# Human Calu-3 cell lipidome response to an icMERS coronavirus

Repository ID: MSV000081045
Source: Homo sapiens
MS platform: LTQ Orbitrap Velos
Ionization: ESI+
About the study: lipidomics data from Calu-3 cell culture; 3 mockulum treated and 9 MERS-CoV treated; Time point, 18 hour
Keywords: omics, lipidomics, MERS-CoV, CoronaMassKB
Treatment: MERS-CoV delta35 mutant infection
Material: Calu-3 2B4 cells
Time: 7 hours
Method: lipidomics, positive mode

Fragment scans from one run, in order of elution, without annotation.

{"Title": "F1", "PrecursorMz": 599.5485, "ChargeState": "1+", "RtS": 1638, "peak_list": [[582.602,100],[581.490,81],[539.438,26],[514.205,26],[541.287,22],[515.472,19],[523.402,18],[564.009,18],[425.347,18],[591.268,17]]}

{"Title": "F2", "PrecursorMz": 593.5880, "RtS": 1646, "peak_list": [[510.369,100],[376.261,22],[297.298,9],[426.308,8],[128.954,7],[449.370,5],[498.737,5],[291.927,5],[375.250,4],[588.982,4]]}

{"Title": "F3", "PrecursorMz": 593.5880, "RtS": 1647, "peak_list": [[510.440,100],[297.258,77],[298.280,41],[296.312,37],[575.549,24],[576.577,7],[376.327,6],[533.464,4],[508.329,4],[492.509,3]]}

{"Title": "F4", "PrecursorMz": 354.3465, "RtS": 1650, "peak_list": [[354.343,100],[336.303,52],[103.024,42],[337.337,39],[175.018,22],[267.034,12],[295.134,10],[326.271,7],[324.375,7],[308.331,6]]}

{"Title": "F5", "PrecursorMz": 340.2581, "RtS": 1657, "peak_list": [[298.273,100],[322.297,58],[323.253,25],[325.192,9],[331.345,5],[253.201,4],[279.256,3],[295.333,3],[220.204,3],[305.181,2]]}

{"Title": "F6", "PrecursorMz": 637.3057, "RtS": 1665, "peak_list": [[581.242,100],[525.180,52],[637.304,46],[393.086,29],[337.023,18],[469.118,7],[449.149,5],[353.189,4],[147.117,3],[239.047,3]]}

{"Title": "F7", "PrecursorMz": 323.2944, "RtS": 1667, "peak_list": [[113.060,100],[323.291,75],[109.101,70],[137.133,64],[123.117,56],[151.148,52],[277.289,39],[155.107,38],[305.282,36],[95.085,36]]}

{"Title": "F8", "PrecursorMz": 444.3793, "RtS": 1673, "peak_list": [[300.325,100],[426.431,55],[109.101,37],[311.293,33],[128.953,28],[296.331,25],[274.908,17],[325.310,14],[212.026,13],[284.917,12]]}

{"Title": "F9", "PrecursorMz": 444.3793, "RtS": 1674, "peak_list": [[426.387,100],[429.179,71],[427.300,53],[399.389,27],[381.298,17],[384.439,16],[428.424,16],[324.351,11],[359.058,11],[386.439,11]]}

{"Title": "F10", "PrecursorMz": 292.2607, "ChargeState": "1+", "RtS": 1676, "peak_list": [[274.187,100],[275.207,73],[257.247,31],[250.248,19],[219.118,13],[152.155,12],[232.794,10],[207.136,10],[137.057,10],[179.168,9]]}

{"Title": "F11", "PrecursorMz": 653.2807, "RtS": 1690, "peak_list": [[597.220,100],[541.157,75],[653.283,27],[409.063,27],[329.097,23],[485.095,8],[353.001,8],[99.026,6],[385.159,3],[147.117,3]]}

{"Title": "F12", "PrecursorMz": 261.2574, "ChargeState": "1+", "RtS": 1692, "peak_list": [[149.067,100],[163.177,87],[177.215,70],[135.024,63],[243.205,55],[205.170,45],[191.187,40],[120.990,40],[165.128,26],[219.266,22]]}

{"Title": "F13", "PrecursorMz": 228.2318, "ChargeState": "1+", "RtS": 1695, "peak_list": [[228.228,100],[211.114,24],[193.155,15],[210.150,8],[175.074,7],[102.098,5],[88.126,4],[116.072,3],[128.070,3],[129.096,2]]}

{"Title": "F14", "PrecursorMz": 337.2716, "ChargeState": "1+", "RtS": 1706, "peak_list": [[319.374,100],[307.346,52],[301.337,36],[283.283,28],[320.397,16],[225.274,12],[109.087,12],[123.143,10],[263.325,10],[183.196,10]]}

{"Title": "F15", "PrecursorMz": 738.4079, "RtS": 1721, "peak_list": [[548.363,100],[549.425,20],[720.603,11],[722.031,4],[532.415,4],[651.470,4],[653.597,3],[530.444,3],[213.135,3],[723.486,3]]}

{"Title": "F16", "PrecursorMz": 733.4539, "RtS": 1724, "peak_list": [[716.367,100],[715.266,54],[675.515,44],[184.027,29],[648.084,27],[698.171,26],[643.716,18],[571.265,18],[635.615,17],[689.589,13]]}

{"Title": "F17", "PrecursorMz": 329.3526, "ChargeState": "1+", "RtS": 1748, "peak_list": [[98.984,100],[226.886,21],[128.953,19],[329.356,16],[299.313,13],[255.122,9],[107.854,7],[266.175,7],[155.812,7],[308.311,6]]}

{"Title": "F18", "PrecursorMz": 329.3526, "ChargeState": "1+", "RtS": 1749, "peak_list": [[311.283,100],[253.014,91],[301.358,86],[251.006,79],[255.152,33],[312.360,28],[175.062,23],[205.120,14],[197.102,13],[269.215,13]]}

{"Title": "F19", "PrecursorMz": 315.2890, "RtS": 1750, "peak_list": [[297.366,100],[117.061,20],[271.182,14],[269.291,13],[255.244,13],[189.222,13],[193.224,13],[279.299,12],[259.235,11],[241.253,11]]}

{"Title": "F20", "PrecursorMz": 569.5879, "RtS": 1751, "peak_list": [[285.298,100],[284.295,55],[286.301,49],[164.921,2]]}

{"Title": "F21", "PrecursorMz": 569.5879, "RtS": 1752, "peak_list": [[285.244,100],[286.242,54],[284.274,51]]}

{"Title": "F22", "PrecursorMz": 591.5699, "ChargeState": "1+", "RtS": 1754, "peak_list": [[307.257,100],[308.237,65],[306.235,44],[573.526,15],[574.479,13],[533.448,5],[531.281,4],[556.755,4],[503.398,3],[506.992,3]]}

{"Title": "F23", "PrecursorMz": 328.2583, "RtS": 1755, "peak_list": [[328.256,100],[300.299,37],[310.305,27],[311.283,9],[253.075,7],[298.336,6],[250.980,3],[252.027,2],[293.247,2],[286.176,1]]}

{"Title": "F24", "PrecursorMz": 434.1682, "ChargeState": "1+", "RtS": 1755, "peak_list": [[237.079,100],[98.984,17],[163.061,10],[128.954,7],[171.146,3],[181.070,3],[255.159,2],[206.972,2],[231.057,2]]}

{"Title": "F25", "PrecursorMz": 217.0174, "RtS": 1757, "peak_list": [[154.990,100],[173.100,99],[199.165,91],[157.060,69],[189.178,13],[129.053,12],[175.048,12],[111.100,10],[158.033,6],[133.103,6]]}

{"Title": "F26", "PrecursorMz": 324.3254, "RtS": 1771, "peak_list": [[306.317,100],[307.341,64],[265.231,36],[254.231,27],[226.169,24],[184.129,23],[212.205,18],[170.168,14],[264.083,12],[282.248,12]]}

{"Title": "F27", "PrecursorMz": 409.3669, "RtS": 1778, "peak_list": [[337.310,100],[319.299,84],[409.370,80],[355.320,57],[97.101,55],[111.117,46],[309.315,41],[301.289,23],[95.085,23],[109.101,21]]}

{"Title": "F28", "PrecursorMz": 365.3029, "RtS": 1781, "peak_list": [[347.383,100],[297.289,38],[307.256,18],[329.322,14],[109.016,12],[348.287,10],[137.063,9],[233.149,7],[231.219,7],[97.022,6]]}

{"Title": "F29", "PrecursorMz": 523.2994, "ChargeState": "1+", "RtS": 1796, "peak_list": [[401.216,100],[325.166,50],[117.052,19],[221.026,12],[193.007,11],[505.317,9],[309.130,9]]}

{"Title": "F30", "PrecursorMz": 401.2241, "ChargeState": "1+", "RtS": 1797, "peak_list": [[345.136,100],[383.308,31],[346.189,18],[384.313,6],[312.308,5],[355.331,5],[311.256,5],[289.185,4],[371.396,4],[392.906,3]]}

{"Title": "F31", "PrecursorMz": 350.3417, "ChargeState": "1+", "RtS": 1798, "peak_list": [[254.239,100],[245.297,96],[333.341,78],[332.314,70],[184.166,69],[212.248,62],[240.238,61],[198.200,55],[268.196,49],[226.263,31]]}

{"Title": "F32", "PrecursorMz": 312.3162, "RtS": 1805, "peak_list": [[295.274,100],[277.235,46],[294.265,14],[276.257,8],[275.249,4],[256.264,2],[242.169,2],[227.173,2],[228.147,2]]}

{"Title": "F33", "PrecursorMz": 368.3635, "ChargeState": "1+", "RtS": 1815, "peak_list": [[340.397,100],[350.344,49],[351.303,14],[341.406,12],[326.372,9],[278.300,8],[327.295,6],[309.269,5],[310.328,4],[106.135,4]]}

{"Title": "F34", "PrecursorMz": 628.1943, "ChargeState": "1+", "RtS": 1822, "peak_list": [[371.095,100],[593.214,47],[611.532,40],[223.053,37],[610.663,35],[445.122,30],[609.842,15],[341.291,14],[592.106,11],[241.024,11]]}

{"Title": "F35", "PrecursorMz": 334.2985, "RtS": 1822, "peak_list": [[334.299,100],[317.282,11],[299.275,5],[322.231,3],[269.773,3],[128.952,3],[151.150,3],[253.848,3],[96.927,3],[93.917,2]]}

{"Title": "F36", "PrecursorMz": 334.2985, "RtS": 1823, "peak_list": [[317.286,100],[299.368,51],[316.368,30],[219.192,9],[236.269,8],[210.102,6],[123.027,6],[137.070,6],[238.247,6],[240.190,5]]}

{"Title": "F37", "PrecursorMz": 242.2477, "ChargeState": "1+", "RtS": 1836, "peak_list": [[225.181,100],[224.095,91],[182.164,42],[207.176,29],[88.112,28],[200.083,27],[197.031,24],[206.179,20],[157.989,17],[138.104,16]]}

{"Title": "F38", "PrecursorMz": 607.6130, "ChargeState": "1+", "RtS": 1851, "peak_list": [[298.316,100],[323.222,87],[310.343,44],[589.501,10],[341.276,7],[549.532,5],[551.436,5],[591.572,3],[324.242,3],[184.113,2]]}

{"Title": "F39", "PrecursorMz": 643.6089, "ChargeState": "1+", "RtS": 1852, "peak_list": [[625.706,100],[626.576,84],[545.653,57],[585.497,53],[537.808,36],[635.385,32],[360.433,30],[583.152,29],[555.736,24],[613.923,22]]}

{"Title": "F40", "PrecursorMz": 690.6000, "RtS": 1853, "peak_list": [[672.460,100],[673.672,92],[631.723,71],[630.494,69],[381.329,64],[632.579,42],[407.156,29],[606.153,26],[332.297,26],[519.509,25]]}

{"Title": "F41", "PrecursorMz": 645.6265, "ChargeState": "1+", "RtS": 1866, "peak_list": [[334.299,100],[627.743,20],[628.643,14],[183.986,10],[584.566,8],[589.553,8],[571.564,7],[601.378,6],[623.756,6],[569.286,5]]}

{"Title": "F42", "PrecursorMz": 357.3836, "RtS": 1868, "peak_list": [[231.173,100],[296.305,50],[201.121,45],[301.180,43],[238.265,40],[100.105,36],[99.929,35],[159.881,35],[159.188,35]]}

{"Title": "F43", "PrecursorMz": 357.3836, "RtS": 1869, "peak_list": [[339.343,100],[231.158,49],[340.198,47],[299.012,20],[283.144,19],[297.180,18],[265.232,16],[301.176,15],[287.223,15],[347.940,14]]}

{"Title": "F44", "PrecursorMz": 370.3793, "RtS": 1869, "peak_list": [[195.036,100],[340.357,76],[329.007,11],[116.968,10],[298.245,10],[310.997,7],[322.346,7],[268.950,6],[316.256,6],[353.043,4]]}

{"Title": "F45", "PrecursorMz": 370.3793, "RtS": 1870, "peak_list": [[340.349,100],[352.256,57],[353.256,48],[328.881,33],[298.230,32],[354.986,17],[341.366,12],[297.337,10],[324.357,10],[194.969,7]]}

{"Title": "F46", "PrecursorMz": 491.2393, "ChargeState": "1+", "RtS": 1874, "peak_list": [[224.979,100],[491.240,55],[489.224,37],[487.209,11],[169.026,10],[223.978,8],[184.985,6],[379.194,5],[206.977,5],[378.191,4]]}

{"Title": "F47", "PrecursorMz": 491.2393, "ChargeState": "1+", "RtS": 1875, "peak_list": [[473.437,100],[435.397,91],[489.321,61],[474.542,48],[431.317,41],[206.961,37],[169.002,33],[434.324,28],[433.496,24],[164.962,18]]}

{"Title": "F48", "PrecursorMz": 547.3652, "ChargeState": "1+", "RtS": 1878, "peak_list": [[529.594,100],[530.495,72],[489.503,32],[487.541,18],[488.708,17],[485.757,17],[484.464,15],[473.363,12],[461.392,10],[511.676,9]]}

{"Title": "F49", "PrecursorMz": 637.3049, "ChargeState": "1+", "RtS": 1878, "peak_list": [[581.243,100],[330.246,41],[525.181,40],[329.243,34],[393.087,15],[637.306,13],[331.249,11],[337.023,7],[469.117,4]]}

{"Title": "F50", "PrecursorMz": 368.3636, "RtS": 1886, "peak_list": [[297.239,100],[351.357,75],[350.391,38],[315.247,24],[368.359,11],[340.373,8],[279.332,3],[333.357,3],[277.331,2]]}

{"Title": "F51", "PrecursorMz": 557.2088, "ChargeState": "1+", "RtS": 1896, "peak_list": [[540.149,100],[340.066,13],[183.099,12],[538.799,6],[472.249,3],[522.426,3]]}

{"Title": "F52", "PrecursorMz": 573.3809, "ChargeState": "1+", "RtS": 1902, "peak_list": [[555.339,100],[515.492,30],[513.302,26],[529.093,17],[556.396,16],[530.233,11],[452.529,10],[527.587,10],[433.759,10],[552.023,10]]}

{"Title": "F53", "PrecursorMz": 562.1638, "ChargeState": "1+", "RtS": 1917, "peak_list": [[544.490,100],[545.516,48],[517.573,46],[504.388,44],[543.630,29],[553.195,23],[334.300,22],[525.588,17],[461.365,15],[527.609,14]]}

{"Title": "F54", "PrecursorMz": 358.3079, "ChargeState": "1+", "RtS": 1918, "peak_list": [[358.311,100],[149.059,25],[128.953,25],[201.127,21],[328.274,12],[330.982,11],[234.808,10],[226.766,10],[184.790,10],[325.099,9]]}

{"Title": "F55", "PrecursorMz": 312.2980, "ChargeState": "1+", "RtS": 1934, "peak_list": [[240.193,100],[258.234,60],[295.249,31],[239.283,19],[256.199,19],[257.256,18],[294.231,15],[277.284,14],[222.207,7],[259.267,4]]}

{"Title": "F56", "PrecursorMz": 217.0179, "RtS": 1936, "peak_list": [[199.140,100],[173.001,91],[157.065,51],[155.071,51],[135.033,25],[161.088,17],[175.098,16],[111.056,15],[143.156,12],[147.102,8]]}

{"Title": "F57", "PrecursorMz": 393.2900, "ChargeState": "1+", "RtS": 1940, "peak_list": [[281.105,100],[149.921,79],[280.097,76],[148.919,75],[112.983,40],[150.924,38],[375.352,34],[279.163,27],[114.043,26],[71.031,21]]}

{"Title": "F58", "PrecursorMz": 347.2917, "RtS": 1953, "peak_list": [[329.325,100],[287.182,26],[207.122,13],[125.087,12],[149.042,12],[203.205,10],[289.075,9],[123.078,7],[319.391,7],[133.133,7]]}

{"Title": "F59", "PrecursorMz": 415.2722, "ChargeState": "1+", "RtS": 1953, "peak_list": [[302.144,100],[415.271,79],[301.141,39],[303.147,37],[189.016,37],[190.019,26],[171.005,16],[172.008,13],[191.021,4],[128.954,4]]}

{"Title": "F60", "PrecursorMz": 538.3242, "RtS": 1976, "peak_list": [[538.324,100],[104.107,47],[477.271,28],[167.980,18],[184.073,6],[495.281,4]]}

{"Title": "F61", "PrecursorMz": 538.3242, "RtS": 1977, "peak_list": [[477.337,100],[521.222,17],[168.004,15],[478.333,8],[520.457,7],[505.112,5],[529.536,2]]}

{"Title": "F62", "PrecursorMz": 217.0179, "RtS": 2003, "peak_list": [[173.150,100],[199.148,96],[155.062,96],[156.983,65],[111.114,25],[157.995,12],[130.095,10],[175.128,8],[115.059,5],[185.195,4]]}

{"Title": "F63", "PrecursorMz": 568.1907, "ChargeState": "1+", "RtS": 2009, "peak_list": [[519.190,100],[371.095,52],[551.545,13],[550.546,12],[549.689,12],[507.451,6],[533.027,6],[518.411,6],[523.563,5],[531.859,5]]}

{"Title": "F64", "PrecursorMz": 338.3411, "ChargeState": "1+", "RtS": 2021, "peak_list": [[282.257,100],[338.345,89],[321.395,19],[256.238,17],[265.284,11],[303.359,7],[320.253,5],[266.282,3],[254.295,3],[268.281,2]]}

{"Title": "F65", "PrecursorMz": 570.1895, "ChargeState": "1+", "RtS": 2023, "peak_list": [[521.247,100],[553.504,37],[373.150,21],[551.576,17],[520.282,17],[552.445,17],[509.439,14],[527.514,13],[371.315,8],[507.580,8]]}

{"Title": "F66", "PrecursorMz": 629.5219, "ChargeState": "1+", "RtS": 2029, "peak_list": [[629.519,100],[431.336,96],[517.397,67],[475.399,54],[543.461,19],[363.274,19],[487.399,10],[461.335,8],[388.281,8],[140.107,8]]}

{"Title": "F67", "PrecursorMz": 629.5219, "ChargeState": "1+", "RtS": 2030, "peak_list": [[517.419,100],[518.439,45],[431.332,21],[543.490,18],[475.418,11],[476.396,8],[487.431,8],[461.299,5],[364.327,4],[611.508,4]]}

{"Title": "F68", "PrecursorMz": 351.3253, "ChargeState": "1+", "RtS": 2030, "peak_list": [[137.132,100],[351.321,87],[109.101,84],[123.117,77],[183.138,77],[95.085,70],[333.315,56],[151.148,49],[141.091,38],[111.116,36]]}

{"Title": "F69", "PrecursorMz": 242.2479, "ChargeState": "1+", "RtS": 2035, "peak_list": [[224.150,100],[225.134,68],[200.120,30],[102.089,21],[187.108,18],[124.157,18],[181.164,18],[172.026,17],[207.073,17],[206.156,17]]}

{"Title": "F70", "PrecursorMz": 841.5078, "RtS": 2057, "peak_list": [[581.565,100],[656.754,36],[823.510,16],[756.378,9],[781.590,9],[634.687,8],[797.800,7],[782.686,7],[622.485,7],[757.329,6]]}

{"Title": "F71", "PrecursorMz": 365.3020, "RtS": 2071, "peak_list": [[347.277,100],[329.348,30],[307.271,23],[348.200,14],[305.247,12],[323.152,11],[277.268,11],[319.296,11],[263.229,10],[123.121,9]]}

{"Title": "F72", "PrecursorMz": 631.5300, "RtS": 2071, "peak_list": [[631.528,100],[519.403,13],[518.401,7],[433.340,2],[432.340,2],[545.466,1],[476.397,1],[477.409,1],[517.394,1],[463.341,1]]}

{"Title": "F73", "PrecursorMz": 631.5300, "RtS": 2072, "peak_list": [[519.448,100],[518.470,71],[432.422,19],[433.489,15],[545.518,13],[520.487,9],[517.447,9],[613.618,9],[489.533,8],[544.693,8]]}

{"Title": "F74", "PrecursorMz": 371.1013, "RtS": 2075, "peak_list": [[259.167,100],[353.355,48],[355.141,46],[328.990,36],[146.993,31],[241.177,28],[128.985,28],[311.186,14],[354.306,11],[287.040,8]]}

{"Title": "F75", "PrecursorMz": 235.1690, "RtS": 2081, "peak_list": [[217.173,100],[193.038,71],[179.108,25],[151.117,19],[128.927,14],[189.077,13],[123.038,13],[176.138,8],[95.012,7],[180.149,7]]}

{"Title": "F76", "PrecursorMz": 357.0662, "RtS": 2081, "peak_list": [[357.068,100],[287.007,80],[212.237,66],[184.206,63],[268.995,43],[338.374,21],[128.953,17],[285.010,14],[185.210,13],[266.999,13]]}

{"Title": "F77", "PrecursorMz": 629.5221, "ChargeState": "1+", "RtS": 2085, "peak_list": [[629.523,100],[517.398,38],[431.337,21],[543.462,8],[475.400,8],[461.335,3],[487.399,3],[363.274,2],[614.499,2],[557.477,1]]}

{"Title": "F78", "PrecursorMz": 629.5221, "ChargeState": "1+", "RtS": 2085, "peak_list": [[517.439,100],[431.383,20],[543.484,15],[487.506,7],[475.445,5],[461.375,5],[364.300,4]]}

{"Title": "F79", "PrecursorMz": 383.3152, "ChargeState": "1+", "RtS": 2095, "peak_list": [[311.258,100],[329.268,83],[293.248,45],[265.253,37],[247.242,27],[275.237,20],[365.303,17],[95.085,16],[109.101,15],[135.117,14]]}

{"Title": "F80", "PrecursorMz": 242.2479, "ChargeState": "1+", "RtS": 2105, "peak_list": [[224.267,100],[225.152,75],[189.155,12],[207.254,12],[99.058,9],[240.280,7],[168.110,7],[188.151,6],[169.077,5],[144.102,5]]}

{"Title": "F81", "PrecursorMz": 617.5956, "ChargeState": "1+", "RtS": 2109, "peak_list": [[320.392,100],[599.605,16],[559.709,10],[559.053,7],[600.527,7],[557.271,6],[505.500,6],[560.782,5],[429.515,3],[335.294,3]]}

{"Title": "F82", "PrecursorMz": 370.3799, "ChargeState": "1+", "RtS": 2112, "peak_list": [[352.375,100],[355.185,36],[353.300,13],[335.415,9],[334.378,9],[124.083,8],[329.160,7],[195.024,4],[211.212,4],[310.325,4]]}

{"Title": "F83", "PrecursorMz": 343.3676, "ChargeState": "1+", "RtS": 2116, "peak_list": [[325.382,100],[243.019,48],[326.244,42],[283.106,27],[269.215,24],[327.149,18],[219.170,17],[179.108,14],[316.198,13],[189.225,12]]}

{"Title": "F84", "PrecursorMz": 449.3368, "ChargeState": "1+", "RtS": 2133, "peak_list": [[431.435,100],[432.518,27],[393.279,14],[433.333,12],[389.399,12],[405.371,9],[364.267,9],[307.079,7],[391.294,7],[291.151,7]]}

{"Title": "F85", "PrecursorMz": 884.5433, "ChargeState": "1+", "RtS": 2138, "peak_list": [[797.660,100],[798.885,45],[866.742,45],[283.227,37],[699.688,28],[875.661,28],[753.761,24],[787.520,22],[848.987,21],[842.640,20]]}

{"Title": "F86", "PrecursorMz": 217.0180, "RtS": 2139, "peak_list": [[199.040,100],[173.156,75],[155.028,72],[157.128,34],[189.157,15],[176.033,10],[158.071,10],[161.063,9],[135.153,7],[111.096,5]]}

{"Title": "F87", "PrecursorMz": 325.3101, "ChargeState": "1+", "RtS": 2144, "peak_list": [[325.307,100],[271.263,93],[253.253,16],[95.085,14],[109.101,10],[97.101,8],[123.117,7],[137.132,4],[111.117,4],[235.242,4]]}

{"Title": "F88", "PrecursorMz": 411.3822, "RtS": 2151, "peak_list": [[393.406,100],[351.351,25],[216.945,24],[394.384,21],[327.089,13],[353.093,12],[326.124,11],[309.315,10],[375.455,10],[338.924,10]]}

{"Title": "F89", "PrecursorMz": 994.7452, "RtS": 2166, "peak_list": [[646.661,100],[647.652,63],[628.511,57],[351.338,49],[277.282,47],[295.361,45],[629.567,44],[296.161,43],[278.267,43],[978.013,43]]}

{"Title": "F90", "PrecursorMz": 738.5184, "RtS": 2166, "peak_list": [[184.073,100],[185.077,26],[186.078,10],[125.000,3]]}

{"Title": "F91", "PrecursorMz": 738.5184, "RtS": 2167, "peak_list": [[184.008,100],[184.952,33],[185.982,17],[720.365,9],[640.630,6],[597.552,5],[653.101,4],[721.349,3],[497.507,3],[270.876,3]]}

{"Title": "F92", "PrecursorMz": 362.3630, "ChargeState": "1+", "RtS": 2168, "peak_list": [[345.334,100],[327.394,33],[252.294,18],[277.987,16],[225.261,15],[305.189,14],[199.119,13],[290.862,13],[250.237,12],[192.974,11]]}

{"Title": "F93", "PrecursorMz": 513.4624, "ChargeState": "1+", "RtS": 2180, "peak_list": [[458.280,100],[402.220,71],[128.955,27],[164.921,24],[341.898,17],[430.432,16],[463.652,14],[173.140,14],[497.736,14]]}

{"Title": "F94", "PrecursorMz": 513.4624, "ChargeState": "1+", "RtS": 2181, "peak_list": [[458.258,100],[402.239,43],[495.421,24],[496.389,19],[455.356,13],[441.312,9],[505.466,7],[429.027,5],[427.995,5],[469.559,4]]}

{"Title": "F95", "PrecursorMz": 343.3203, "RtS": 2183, "peak_list": [[312.376,100],[326.281,52],[174.997,50],[283.134,46],[219.278,46],[297.362,40],[243.212,38],[240.197,34],[211.079,33],[149.143,29]]}

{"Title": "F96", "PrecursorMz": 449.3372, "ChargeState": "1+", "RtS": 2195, "peak_list": [[431.391,100],[432.461,24],[393.229,11],[391.374,10],[433.398,9],[153.174,9],[389.385,9],[337.301,8],[392.354,7],[350.730,6]]}

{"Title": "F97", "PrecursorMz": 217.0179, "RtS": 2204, "peak_list": [[173.100,100],[199.091,85],[155.055,68],[157.129,39],[161.117,10],[130.044,8],[128.911,7],[145.124,6],[135.162,4],[175.056,4]]}

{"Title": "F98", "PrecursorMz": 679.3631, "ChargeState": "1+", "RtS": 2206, "peak_list": [[662.754,100],[647.976,92],[184.138,51],[661.748,47],[410.011,38],[594.461,36],[566.792,34],[621.031,33],[535.374,30],[268.033,26]]}

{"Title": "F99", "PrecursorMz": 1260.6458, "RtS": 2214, "peak_list": [[950.422,100],[951.052,49],[1175.853,15],[640.805,8],[1218.054,8],[1242.912,6],[638.525,6],[970.411,5],[874.699,5],[1053.602,3]]}

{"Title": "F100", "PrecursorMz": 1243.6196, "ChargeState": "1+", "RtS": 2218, "peak_list": [[622.327,100],[621.353,95],[623.332,82],[566.304,6],[509.235,4],[565.328,4],[510.330,3]]}

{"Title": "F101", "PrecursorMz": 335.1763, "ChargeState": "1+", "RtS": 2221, "peak_list": [[279.102,100],[243.090,43],[271.183,28],[222.985,26],[277.147,9],[281.133,8],[215.081,8],[317.337,5],[213.069,5],[205.088,4]]}

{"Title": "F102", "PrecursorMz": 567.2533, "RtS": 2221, "peak_list": [[511.191,100],[567.254,82],[510.189,34],[455.129,31],[280.117,24],[223.052,19],[272.209,19],[279.114,19],[454.125,18],[224.055,17]]}

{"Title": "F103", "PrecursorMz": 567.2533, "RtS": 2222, "peak_list": [[511.245,100],[510.272,28],[337.191,8],[336.200,7],[335.165,5],[272.181,4],[455.254,4],[273.190,4],[280.180,3],[509.322,2]]}

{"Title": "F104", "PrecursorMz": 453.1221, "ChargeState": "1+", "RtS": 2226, "peak_list": [[397.051,100],[222.991,28],[279.084,8],[241.008,3]]}

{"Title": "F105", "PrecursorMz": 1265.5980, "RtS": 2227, "peak_list": [[644.309,100],[645.336,58],[643.345,56]]}

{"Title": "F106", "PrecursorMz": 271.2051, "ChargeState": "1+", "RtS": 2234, "peak_list": [[215.116,100],[159.026,35],[121.042,8],[213.240,4],[243.280,3],[157.099,3],[216.061,2],[187.161,2]]}

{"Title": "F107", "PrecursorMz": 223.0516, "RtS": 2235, "peak_list": [[204.980,100],[159.086,41],[143.045,15],[141.085,12],[157.034,8],[207.059,7],[183.056,7],[179.011,5],[177.106,4],[195.005,4]]}

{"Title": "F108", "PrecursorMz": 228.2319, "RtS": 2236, "peak_list": [[211.143,100],[210.158,96],[102.070,41],[88.069,37],[186.233,32],[193.168,30],[128.129,23],[172.156,22],[213.108,20],[200.220,20]]}

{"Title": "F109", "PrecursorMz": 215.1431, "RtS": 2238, "peak_list": [[159.063,100],[57.003,14],[187.118,14],[173.088,11],[197.165,10],[157.020,9],[215.140,8],[145.064,5],[121.062,4],[198.102,4]]}

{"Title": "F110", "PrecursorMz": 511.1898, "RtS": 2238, "peak_list": [[511.191,100],[223.052,84],[224.055,80],[455.129,78],[454.126,64],[225.057,34],[280.118,20],[399.066,17],[398.063,16],[279.114,14]]}

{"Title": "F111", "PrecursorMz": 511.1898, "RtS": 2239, "peak_list": [[455.159,100],[454.160,69],[453.208,12],[222.982,10],[224.018,9],[280.071,7],[279.104,5],[398.096,4],[224.958,4],[281.110,3]]}

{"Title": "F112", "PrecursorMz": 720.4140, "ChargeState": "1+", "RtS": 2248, "peak_list": [[621.357,100],[605.628,9],[364.378,8],[703.523,6],[702.200,4],[357.269,3],[579.571,3],[463.369,2]]}

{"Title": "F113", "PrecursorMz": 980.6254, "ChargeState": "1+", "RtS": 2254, "peak_list": [[643.423,100],[895.568,15],[590.326,13],[936.580,12],[972.517,7],[818.544,6],[836.086,6],[963.820,5],[838.049,5],[833.551,5]]}

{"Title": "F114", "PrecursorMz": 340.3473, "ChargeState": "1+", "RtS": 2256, "peak_list": [[323.370,100],[305.375,49],[304.380,4],[303.360,3],[270.298,3],[256.284,3],[284.335,2],[227.258,2],[241.306,2],[228.237,2]]}

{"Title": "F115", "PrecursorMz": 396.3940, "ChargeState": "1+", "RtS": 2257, "peak_list": [[223.052,100],[241.063,25],[159.080,11],[378.372,8],[128.953,8],[205.041,7],[284.330,7],[175.015,5],[239.047,4],[172.008,4]]}

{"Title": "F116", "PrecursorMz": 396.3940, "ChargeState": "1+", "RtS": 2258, "peak_list": [[378.324,100],[222.926,65],[379.316,27],[368.437,25],[284.345,16],[240.924,15],[338.341,11],[306.305,10],[336.674,8],[312.068,7]]}

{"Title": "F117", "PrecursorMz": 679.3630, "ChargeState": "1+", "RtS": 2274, "peak_list": [[662.672,100],[661.730,52],[619.541,31],[594.363,26],[595.067,24],[643.622,18],[623.618,17],[637.411,15],[447.448,15],[658.210,14]]}

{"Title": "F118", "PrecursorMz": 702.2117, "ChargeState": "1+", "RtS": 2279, "peak_list": [[445.179,100],[371.130,74],[429.175,58],[667.036,48],[685.511,47],[684.586,39],[683.763,27],[355.076,26],[484.348,26],[642.820,19]]}
